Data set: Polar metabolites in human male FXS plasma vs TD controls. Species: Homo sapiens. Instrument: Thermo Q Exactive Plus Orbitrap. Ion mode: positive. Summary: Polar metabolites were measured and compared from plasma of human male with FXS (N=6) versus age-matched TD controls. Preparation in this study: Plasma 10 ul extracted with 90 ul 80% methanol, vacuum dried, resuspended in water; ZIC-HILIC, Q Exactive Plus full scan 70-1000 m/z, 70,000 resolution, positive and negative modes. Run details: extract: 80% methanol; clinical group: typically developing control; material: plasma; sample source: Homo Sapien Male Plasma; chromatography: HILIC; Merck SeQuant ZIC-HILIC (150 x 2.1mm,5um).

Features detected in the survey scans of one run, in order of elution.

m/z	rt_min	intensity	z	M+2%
604.602	3.55	5.2e4	-	-
206.128	3.55	5.1e4	-	-
178.129	3.57	2.6e5	-	-
210.135	3.57	1.3e5	-	-
98.060	3.57	1.2e5	-	-
215.102	3.57	1.1e5	-	-
266.138	3.57	6.7e4	-	-
192.088	3.57	6.3e4	-	-
96.064	3.57	5.8e4	-	-
211.180	3.57	4.7e4	-	-
122.060	3.57	4.3e4	-	-
139.050	3.60	4.2e5	-	-
277.199	3.60	1.5e5	-	-
229.118	3.60	1.2e5	-	-
175.108	3.60	6.8e4	-	-
85.040	3.60	6.4e4	-	-
129.055	3.60	5.8e4	-	-
811.602	3.60	5.5e4	-	-
111.044	3.60	5.2e4	-	-
186.076	3.60	5.1e4	-	-
213.094	3.60	4.5e4	-	-
134.081	3.62	3.7e5	-	-
244.154	3.62	2.2e5	-	-
142.105	3.62	6.3e4	-	-
144.927	3.62	4.9e4	-	-
204.087	3.67	1.1e5	-	-
122.086	3.67	6.5e4	-	-
93.045	3.67	5.5e4	-	-
182.048	3.69	1.0e5	-	-
89.071	3.69	9.4e4	-	-
223.165	3.69	7.4e4	-	-
310.114	3.69	6.4e4	-	-
159.149	3.69	5.7e4	-	-
236.072	3.69	5.3e4	-	-
154.061	3.72	2.1e5	-	-
193.133	3.72	1.6e5	-	-
209.091	3.72	1.3e5	-	-
195.076	3.72	1.1e5	-	-
188.128	3.72	1.1e5	-	-
151.097	3.72	9.7e4	-	-
